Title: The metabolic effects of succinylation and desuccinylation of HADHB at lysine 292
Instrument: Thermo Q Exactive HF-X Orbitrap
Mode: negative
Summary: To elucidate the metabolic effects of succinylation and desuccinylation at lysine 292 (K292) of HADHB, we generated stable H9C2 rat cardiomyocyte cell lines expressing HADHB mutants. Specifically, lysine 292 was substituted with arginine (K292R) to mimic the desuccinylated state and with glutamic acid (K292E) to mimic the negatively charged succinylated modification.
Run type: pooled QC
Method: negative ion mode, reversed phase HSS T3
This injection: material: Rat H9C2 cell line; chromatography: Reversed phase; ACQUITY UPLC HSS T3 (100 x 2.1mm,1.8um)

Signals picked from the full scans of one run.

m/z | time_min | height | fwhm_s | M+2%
146.0362 | 6.50 | 1.7e6 | 5 | -
771.5104 | 6.50 | 1.3e6 | 10 | -
197.0958 | 6.50 | 1.0e6 | 5 | -
529.2873 | 6.50 | 7.8e5 | 5 | -
233.1036 | 6.50 | 7.0e5 | 3 | -
688.4871 | 6.50 | 6.6e5 | 8 | -
727.5423 | 6.50 | 6.0e5 | 7 | -
267.1599 | 6.51 | 1.9e6 | 7 | -
242.2123 | 6.51 | 1.7e6 | 5 | -
408.2515 | 6.51 | 1.2e6 | 6 | -
353.1794 | 6.51 | 1.2e6 | 5 | -
177.0372 | 6.51 | 1.2e6 | 4 | -
263.1299 | 6.51 | 9.0e5 | 15 | -
610.2445 | 6.51 | 8.4e5 | 6 | -
496.2654 | 6.51 | 8.3e5 | 8 | -
400.3415 | 6.51 | 8.3e5 | 4 | -
814.5612 | 6.51 | 7.7e5 | 7 | -
728.5545 | 6.51 | 7.0e5 | 10 | -
777.5601 | 6.53 | 1.3e6 | 7 | -
526.4817 | 6.53 | 1.3e6 | 4 | -
253.1803 | 6.53 | 1.2e6 | 11 | -
253.2171 | 6.53 | 1.2e6 | 12 | -
414.3580 | 6.53 | 9.3e5 | 3 | -
403.3619 | 6.53 | 8.9e5 | 3 | -
315.1761 | 6.53 | 8.4e5 | 4 | -
117.0545 | 6.53 | 7.4e5 | 11 | -
426.0543 | 6.53 | 6.3e5 | 5 | -
343.2846 | 6.53 | 5.9e5 | 7 | -
824.5732 | 6.53 | 5.6e5 | 5 | -
528.2805 | 6.54 | 2.8e6 | 7 | -
235.1688 | 6.54 | 2.0e6 | 5 | -
181.1589 | 6.54 | 1.1e6 | 4 | -
530.2822 | 6.54 | 1.0e6 | 8 | -
226.1524 | 6.54 | 9.2e5 | 3 | -
197.0201 | 6.54 | 5.3e5 | 5 | -
231.1598 | 6.55 | 5.2e6 | 5 | -
263.1646 | 6.55 | 3.6e6 | 6 | -
271.2278 | 6.55 | 7.4e5 | 6 | -
325.1818 | 6.55 | 5.1e5 | 9 | -
494.2522 | 6.56 | 4.4e6 | 13 | -
413.1975 | 6.56 | 2.0e6 | 5 | -
208.0974 | 6.56 | 1.9e6 | 6 | -
257.2111 | 6.56 | 1.4e6 | 7 | -
225.0506 | 6.56 | 1.1e6 | 4 | -
219.1387 | 6.56 | 9.2e5 | 4 | -
281.2106 | 6.56 | 6.2e5 | 3 | -
136.8615 | 6.56 | 5.6e5 | 9 | -
357.0129 | 6.56 | 5.5e5 | 4 | -
325.2007 | 6.58 | 2.1e6 | 5 | -
570.3208 | 6.58 | 1.8e6 | 6 | -
207.1385 | 6.58 | 1.4e6 | 7 | -
256.1910 | 6.58 | 1.1e6 | 7 | -
325.2376 | 6.58 | 7.2e5 | 4 | -
888.6289 | 6.59 | 3.4e6 | 3 | -
454.3227 | 6.59 | 3.1e6 | 3 | -
346.2267 | 6.59 | 2.1e6 | 5 | -
438.2629 | 6.59 | 1.9e6 | 6 | -
249.1852 | 6.59 | 1.1e6 | 4 | -
601.3214 | 6.59 | 1.1e6 | 3 | -
297.2063 | 6.59 | 8.7e5 | 8 | -
89.0265 | 6.59 | 8.1e5 | 4 | -
241.1801 | 6.60 | 5.5e6 | 14 | -
540.3278 | 6.60 | 2.5e6 | 7 | -
191.0187 | 6.60 | 1.4e6 | 35 | -
309.2058 | 6.60 | 1.1e6 | 22 | -
327.2343 | 6.60 | 8.8e5 | 3 | -
466.2946 | 6.60 | 7.6e5 | 5 | -
125.0731 | 6.60 | 6.9e5 | 4 | -
286.1837 | 6.61 | 5.9e6 | 13 | -
700.5216 | 6.61 | 1.7e6 | 10 | -
275.1644 | 6.61 | 1.6e6 | 7 | -
680.5850 | 6.61 | 8.8e5 | 3 | -
938.6323 | 6.63 | 2.7e6 | 4 | -
626.3431 | 6.63 | 1.7e6 | 8 | -
125.0682 | 6.63 | 1.0e6 | 8 | -
118.9312 | 6.64 | 1.0e6 | 19 | -
432.3111 | 6.65 | 5.7e6 | 5 | -
183.1381 | 6.65 | 4.1e6 | 10 | -
109.0871 | 6.65 | 3.9e6 | 6 | -
549.3650 | 6.65 | 3.5e6 | 6 | -
937.6139 | 6.65 | 3.4e6 | 6 | -
109.3383 | 6.65 | 2.1e6 | 5 | -
132.8664 | 6.65 | 2.0e6 | 19 | -
97.1872 | 6.65 | 1.5e6 | 4 | -
229.1441 | 6.65 | 1.3e6 | 10 | -
377.2006 | 6.65 | 1.1e6 | 23 | -
109.2102 | 6.65 | 9.4e5 | 5 | -
157.1145 | 6.65 | 7.9e5 | 4 | -
109.0828 | 6.66 | 6.2e6 | 6 | -
315.2540 | 6.66 | 5.3e6 | 10 | -
433.3157 | 6.66 | 3.7e6 | 4 | -
872.6778 | 6.66 | 2.7e6 | 4 | -
109.3336 | 6.66 | 2.6e6 | 6 | -
434.3220 | 6.66 | 2.0e6 | 5 | -
78.2686 | 6.66 | 1.5e6 | 4 | -
392.3478 | 6.66 | 1.2e6 | 4 | -
521.3513 | 6.66 | 1.1e6 | 5 | -
734.5018 | 6.66 | 9.5e5 | 11 | -
548.3639 | 6.68 | 5.9e6 | 7 | -
349.0546 | 6.68 | 5.8e6 | 5 | 59
437.2690 | 6.68 | 3.9e6 | 9 | -
222.0756 | 6.68 | 2.6e6 | 5 | -
92.0204 | 6.68 | 2.1e6 | 5 | -
963.6316 | 6.68 | 1.7e6 | 4 | -
509.3518 | 6.68 | 1.6e6 | 6 | -
233.1170 | 6.68 | 1.4e6 | 5 | -
534.3099 | 6.68 | 1.2e6 | 5 | -
498.2614 | 6.68 | 1.2e6 | 4 | -
78.2709 | 6.68 | 1.1e6 | 4 | -
91.9560 | 6.68 | 1.1e6 | 4 | -
94.9793 | 6.69 | 4.6e6 | 6 | -
544.2646 | 6.69 | 2.9e6 | 19 | -
579.3457 | 6.69 | 2.4e6 | 8 | -
229.1803 | 6.69 | 1.8e6 | 11 | -
134.8640 | 6.69 | 1.7e6 | 35 | -
771.5104 | 6.69 | 1.6e6 | 7 | -
434.2661 | 6.69 | 1.2e6 | 8 | -
767.5344 | 6.69 | 1.1e6 | 12 | -
253.1427 | 6.69 | 8.7e5 | 7 | -
135.8937 | 6.70 | 4.6e6 | 26 | -
257.1758 | 6.70 | 3.4e6 | 5 | -
371.2441 | 6.70 | 1.3e6 | 7 | -
116.9710 | 6.70 | 9.6e5 | 4 | -
255.1053 | 6.70 | 8.7e5 | 4 | -
277.1444 | 6.71 | 5.7e6 | 4 | -
568.2648 | 6.71 | 4.2e6 | 18 | -
464.2760 | 6.71 | 2.9e6 | 7 | -
435.2513 | 6.71 | 6.0e5 | 8 | -
255.1597 | 6.73 | 6.1e6 | 5 | 82
552.2720 | 6.73 | 3.9e6 | 6 | -
566.3417 | 6.73 | 3.3e6 | 5 | -
422.2658 | 6.73 | 2.3e6 | 4 | -
335.2951 | 6.73 | 1.5e6 | 10 | -
211.1695 | 6.73 | 1.3e6 | 5 | -
375.0368 | 6.73 | 1.3e6 | 4 | -
868.6100 | 6.73 | 1.2e6 | 9 | -
737.5350 | 6.73 | 9.9e5 | 21 | -
297.2063 | 6.73 | 9.5e5 | 8 | -
362.2364 | 6.73 | 7.0e5 | 4 | -
327.2161 | 6.73 | 7.0e5 | 7 | -
142.0500 | 6.73 | 6.9e5 | 10 | -
169.0860 | 6.73 | 5.9e5 | 6 | -
585.3044 | 6.73 | 5.8e5 | 7 | -
223.0969 | 6.74 | 2.6e6 | 5 | -
520.2667 | 6.74 | 1.7e6 | 18 | -
628.3583 | 6.74 | 1.6e6 | 7 | -
137.8908 | 6.74 | 1.5e6 | 27 | -
247.2180 | 6.74 | 8.5e5 | 5 | -
719.4885 | 6.74 | 6.7e5 | 5 | -
142.0193 | 6.74 | 5.4e5 | 5 | -
281.1220 | 6.74 | 5.3e5 | 3 | -
795.5222 | 6.75 | 9.0e5 | 5 | -
283.1365 | 6.75 | 6.8e5 | 5 | -
194.9875 | 6.75 | 6.1e5 | 5 | -
391.0646 | 6.75 | 5.9e5 | 5 | -
307.1214 | 6.75 | 5.4e5 | 4 | -
299.2216 | 6.76 | 4.7e6 | 6 | -
620.2883 | 6.76 | 3.7e6 | 15 | -
525.3038 | 6.76 | 1.8e6 | 13 | -
263.1645 | 6.76 | 1.3e6 | 5 | -
249.1489 | 6.76 | 1.1e6 | 9 | -
209.1538 | 6.76 | 1.1e6 | 14 | -
455.2410 | 6.76 | 1.0e6 | 12 | -
301.1109 | 6.76 | 7.9e5 | 6 | -
190.9479 | 6.76 | 5.8e5 | 7 | -
372.2745 | 6.76 | 5.0e5 | 7 | -
207.1384 | 6.76 | 4.9e5 | 4 | -
343.1680 | 6.78 | 3.4e6 | 5 | 31
510.4955 | 6.78 | 2.5e6 | 5 | -
509.4885 | 6.78 | 2.1e6 | 4 | -
591.4634 | 6.78 | 2.0e6 | 5 | -
511.5005 | 6.78 | 1.7e6 | 4 | -
820.5969 | 6.78 | 1.0e6 | 12 | -
307.2050 | 6.78 | 1.0e6 | 5 | -
595.2886 | 6.78 | 9.7e5 | 13 | -
465.3150 | 6.78 | 9.4e5 | 3 | -
302.0155 | 6.78 | 8.4e5 | 9 | -
460.2835 | 6.78 | 8.3e5 | 7 | -
484.2745 | 6.78 | 7.2e5 | 6 | -
146.0447 | 6.78 | 7.1e5 | 5 | -
130.0498 | 6.78 | 6.8e5 | 7 | -
323.1861 | 6.78 | 6.6e5 | 3 | -
438.2688 | 6.78 | 6.6e5 | 7 | -
582.5181 | 6.79 | 2.8e6 | 5 | -
570.2809 | 6.79 | 2.3e6 | 14 | -
267.1952 | 6.79 | 2.2e6 | 15 | -
239.0678 | 6.79 | 2.1e6 | 3 | -
764.5293 | 6.79 | 1.7e6 | 16 | -
771.5192 | 6.79 | 1.6e6 | 5 | -
549.3645 | 6.79 | 1.2e6 | 4 | -
269.1751 | 6.79 | 6.2e5 | 10 | -
774.5445 | 6.80 | 4.1e6 | 5 | -
461.3677 | 6.80 | 2.2e6 | 6 | -
383.2058 | 6.80 | 1.5e6 | 4 | -
89.0265 | 6.80 | 6.4e5 | 13 | -
147.0292 | 6.80 | 5.5e5 | 3 | -
151.0616 | 6.80 | 5.5e5 | 5 | -
554.2907 | 6.81 | 4.9e6 | 4 | -
301.0158 | 6.81 | 3.5e6 | 12 | -
530.3011 | 6.81 | 2.3e6 | 4 | -
432.0319 | 6.81 | 1.5e6 | 10 | -
353.1081 | 6.81 | 1.4e6 | 5 | -
752.5542 | 6.81 | 1.4e6 | 19 | -
762.5821 | 6.81 | 1.3e6 | 5 | -
542.0838 | 6.81 | 1.2e6 | 6 | -
449.0456 | 6.81 | 1.2e6 | 14 | -
105.0180 | 6.81 | 1.1e6 | 27 | -
760.5177 | 6.81 | 9.6e5 | 10 | -
367.3579 | 6.81 | 8.3e5 | 12 | -
323.2223 | 6.81 | 7.0e5 | 7 | -
806.4979 | 6.81 | 6.8e5 | 7 | -
88.0029 | 6.81 | 5.7e5 | 5 | -
408.2591 | 6.81 | 5.3e5 | 5 | -
451.0314 | 6.83 | 6.0e6 | 11 | 26
233.1894 | 6.83 | 3.6e6 | 4 | -
197.1537 | 6.83 | 3.5e6 | 10 | -
449.0401 | 6.83 | 1.5e6 | 6 | -
765.5409 | 6.83 | 9.9e5 | 11 | -
762.5143 | 6.83 | 6.9e5 | 8 | -
485.0172 | 6.83 | 6.2e5 | 8 | -
215.1644 | 6.84 | 3.4e6 | 5 | -
279.1863 | 6.84 | 2.1e6 | 4 | -
389.2062 | 6.84 | 1.7e6 | 3 | -
329.2677 | 6.84 | 1.1e6 | 10 | -
390.2666 | 6.84 | 6.5e5 | 5 | -
257.1314 | 6.85 | 4.7e6 | 4 | -
541.0825 | 6.85 | 2.2e6 | 10 | -
778.5752 | 6.85 | 1.1e6 | 7 | -
220.1696 | 6.85 | 1.0e6 | 5 | -
225.0604 | 6.85 | 6.6e5 | 8 | -
224.0277 | 6.86 | 2.8e6 | 8 | -
259.1280 | 6.86 | 1.6e6 | 4 | -
571.2871 | 6.86 | 1.4e6 | 14 | -
319.2258 | 6.86 | 1.1e6 | 5 | -
97.0396 | 6.86 | 1.1e6 | 22 | -
505.4258 | 6.86 | 9.1e5 | 5 | -
188.9507 | 6.86 | 8.9e5 | 28 | -
601.0445 | 6.86 | 8.5e5 | 10 | -
431.0304 | 6.88 | 3.0e6 | 10 | -
371.0639 | 6.88 | 2.9e6 | 9 | -
241.0374 | 6.88 | 2.2e6 | 5 | -
343.2847 | 6.88 | 2.1e6 | 7 | -
247.1864 | 6.88 | 2.0e6 | 3 | -
225.0071 | 6.88 | 2.0e6 | 12 | -
567.5311 | 6.88 | 1.9e6 | 6 | -
357.0130 | 6.88 | 1.9e6 | 13 | -
225.0250 | 6.88 | 1.8e6 | 7 | -
471.4392 | 6.88 | 1.5e6 | 4 | -
527.0263 | 6.88 | 1.4e6 | 20 | -
445.0830 | 6.88 | 1.3e6 | 6 | -
393.3356 | 6.88 | 1.3e6 | 8 | -
365.2662 | 6.88 | 1.1e6 | 12 | -
314.9383 | 6.88 | 9.9e5 | 31 | -
312.2252 | 6.88 | 8.5e5 | 11 | -
767.5458 | 6.88 | 8.3e5 | 15 | -
325.2015 | 6.88 | 6.6e5 | 6 | -
91.0207 | 6.89 | 4.6e6 | 4 | -
474.2832 | 6.89 | 3.8e6 | 22 | -
243.1950 | 6.89 | 2.5e6 | 5 | -
724.5190 | 6.89 | 2.2e6 | 9 | -
98.0236 | 6.89 | 1.8e6 | 26 | -
546.2812 | 6.89 | 1.4e6 | 8 | -
499.0701 | 6.89 | 1.3e6 | 10 | -
300.0260 | 6.89 | 1.1e6 | 14 | -
149.0085 | 6.89 | 1.0e6 | 13 | -
795.5101 | 6.89 | 9.7e5 | 7 | -
496.2676 | 6.89 | 9.2e5 | 15 | -
833.5165 | 6.89 | 7.6e5 | 13 | -
281.2112 | 6.89 | 6.0e5 | 20 | -
83.0240 | 6.90 | 5.5e6 | 3 | -
259.1906 | 6.90 | 1.8e6 | 4 | -
523.2863 | 6.90 | 9.3e5 | 5 | -
136.0505 | 6.90 | 8.6e5 | 14 | -
297.1321 | 6.90 | 8.0e5 | 13 | -
480.2698 | 6.90 | 7.9e5 | 10 | -
91.0291 | 6.90 | 7.3e5 | 9 | -
265.1649 | 6.90 | 6.2e5 | 4 | -
247.1699 | 6.91 | 4.7e6 | 5 | -
297.2781 | 6.91 | 3.6e6 | 8 | -
303.2173 | 6.91 | 1.3e6 | 4 | -
510.9970 | 6.91 | 1.2e6 | 14 | -
617.0823 | 6.91 | 8.9e5 | 5 | -
505.0479 | 6.91 | 8.3e5 | 4 | -
536.2576 | 6.91 | 7.6e5 | 7 | -
285.2427 | 6.92 | 5.1e6 | 5 | -
380.3189 | 6.92 | 2.1e6 | 3 | -
506.3233 | 6.92 | 1.9e6 | 6 | -
345.2426 | 6.92 | 6.5e5 | 5 | -
379.3139 | 6.94 | 2.5e6 | 3 | -
343.1690 | 6.94 | 2.2e6 | 3 | -
411.0175 | 6.94 | 9.8e5 | 6 | -
410.0203 | 6.94 | 7.5e5 | 5 | -
251.0591 | 6.95 | 1.6e6 | 4 | -
211.1698 | 6.95 | 1.1e6 | 16 | -
325.3107 | 6.95 | 1.1e6 | 9 | -
377.0388 | 6.95 | 8.3e5 | 7 | -
330.2638 | 6.96 | 5.1e6 | 4 | -
309.2782 | 6.96 | 3.6e6 | 10 | -
409.0227 | 6.96 | 2.6e6 | 5 | -
331.0987 | 6.96 | 8.5e5 | 4 | -
549.3645 | 6.96 | 8.5e5 | 7 | -
277.1447 | 6.97 | 4.1e6 | 4 | -
432.2769 | 6.97 | 2.4e6 | 5 | -
284.2215 | 6.97 | 2.4e6 | 4 | -
766.5423 | 6.97 | 2.4e6 | 4 | -
343.2068 | 6.97 | 2.1e6 | 6 | -
325.2387 | 6.97 | 1.5e6 | 12 | -
733.4983 | 6.97 | 1.5e6 | 7 | -
540.2728 | 6.97 | 1.4e6 | 5 | -
348.8991 | 6.97 | 1.3e6 | 25 | -
421.2704 | 6.97 | 1.3e6 | 7 | -
487.2889 | 6.97 | 1.1e6 | 37 | -
734.5124 | 6.97 | 1.1e6 | 5 | -
291.1611 | 6.97 | 1.0e6 | 20 | -
859.5302 | 6.97 | 1.0e6 | 25 | -
423.1945 | 6.97 | 9.4e5 | 15 | -
357.0769 | 6.97 | 8.8e5 | 13 | -
332.1652 | 6.97 | 7.8e5 | 3 | -
323.2220 | 6.97 | 7.6e5 | 8 | -
80.9640 | 6.97 | 7.2e5 | 10 | -
321.2420 | 6.97 | 7.1e5 | 7 | -
109.0698 | 6.97 | 6.8e5 | 4 | -
194.9875 | 6.97 | 6.6e5 | 38 | -
100.0029 | 6.97 | 6.3e5 | 12 | -
377.1997 | 6.97 | 6.0e5 | 5 | -
79.9549 | 6.97 | 5.5e5 | 14 | -
83.1694 | 6.97 | 4.5e5 | 7 | -
159.9380 | 6.99 | 5.8e6 | 13 | -
463.2819 | 6.99 | 5.5e6 | 5 | -
407.2566 | 6.99 | 5.1e6 | 8 | -
420.1403 | 6.99 | 5.1e6 | 4 | -
300.1991 | 6.99 | 4.7e6 | 5 | -
165.0181 | 6.99 | 4.6e6 | 20 | -
772.5243 | 6.99 | 4.4e6 | 7 | -
117.0182 | 6.99 | 3.7e6 | 8 | -
132.8991 | 6.99 | 3.7e6 | 9 | -
481.2548 | 6.99 | 3.6e6 | 7 | -
795.5182 | 6.99 | 3.5e6 | 7 | -
333.2198 | 6.99 | 3.2e6 | 4 | -
409.2719 | 6.99 | 3.1e6 | 7 | -
511.3013 | 6.99 | 3.0e6 | 6 | -
107.9844 | 6.99 | 2.8e6 | 7 | -
700.5315 | 6.99 | 2.8e6 | 24 | -
137.8908 | 6.99 | 2.8e6 | 8 | -
152.0013 | 6.99 | 2.7e6 | 6 | -
94.9797 | 6.99 | 2.7e6 | 9 | -
409.3105 | 6.99 | 2.6e6 | 7 | -
719.4879 | 6.99 | 2.3e6 | 10 | -
759.5173 | 6.99 | 2.3e6 | 8 | -
314.2514 | 6.99 | 2.3e6 | 15 | -
817.5025 | 6.99 | 2.3e6 | 6 | -
793.5011 | 6.99 | 2.2e6 | 13 | -
769.5002 | 6.99 | 2.2e6 | 7 | -
507.2720 | 6.99 | 2.2e6 | 7 | -
166.0168 | 6.99 | 2.1e6 | 4 | -
112.9363 | 6.99 | 2.0e6 | 6 | -
721.5027 | 6.99 | 1.8e6 | 5 | -
174.0146 | 6.99 | 1.8e6 | 7 | -
865.4990 | 6.99 | 1.6e6 | 4 | -
574.4961 | 6.99 | 1.6e6 | 7 | -
379.2969 | 6.99 | 1.5e6 | 3 | -
726.5426 | 6.99 | 1.5e6 | 13 | -
621.3001 | 6.99 | 1.4e6 | 22 | -
472.3130 | 6.99 | 1.4e6 | 4 | -
482.3051 | 6.99 | 1.4e6 | 13 | -
841.5042 | 6.99 | 1.4e6 | 11 | -
363.2200 | 6.99 | 1.3e6 | 10 | -
736.5254 | 6.99 | 1.3e6 | 6 | -
390.2674 | 6.99 | 1.3e6 | 13 | -
743.4839 | 6.99 | 1.3e6 | 7 | -
333.1197 | 6.99 | 1.2e6 | 3 | -
351.1849 | 6.99 | 1.2e6 | 10 | -
798.5295 | 6.99 | 1.2e6 | 4 | -
777.5617 | 6.99 | 1.2e6 | 22 | -
799.5479 | 6.99 | 1.1e6 | 6 | -
495.2724 | 6.99 | 1.1e6 | 4 | -
335.2168 | 6.99 | 1.1e6 | 4 | -
287.2223 | 6.99 | 1.1e6 | 22 | -
469.2550 | 6.99 | 1.0e6 | 7 | -
823.5447 | 6.99 | 9.6e5 | 7 | -
77.7911 | 6.99 | 8.9e5 | 12 | -
348.2200 | 6.99 | 8.5e5 | 18 | -
85.9482 | 6.99 | 8.1e5 | 7 | -
356.2628 | 6.99 | 8.1e5 | 11 | -
83.0574 | 6.99 | 8.1e5 | 6 | -
406.2547 | 6.99 | 8.0e5 | 11 | -
337.1320 | 6.99 | 7.9e5 | 5 | -
355.2843 | 6.99 | 7.7e5 | 18 | -
138.8888 | 6.99 | 7.7e5 | 12 | -
77.7936 | 6.99 | 7.1e5 | 13 | -
273.1270 | 6.99 | 6.9e5 | 7 | -
743.5492 | 6.99 | 6.8e5 | 4 | -
108.0192 | 6.99 | 6.7e5 | 9 | -
698.5151 | 6.99 | 6.7e5 | 4 | -
119.9748 | 6.99 | 6.6e5 | 13 | -
379.2155 | 6.99 | 5.9e5 | 4 | -
283.1097 | 6.99 | 5.2e5 | 7 | -
319.1940 | 7.00 | 5.3e6 | 15 | -
99.9246 | 7.00 | 2.3e6 | 13 | -
466.2938 | 7.00 | 1.9e6 | 5 | -
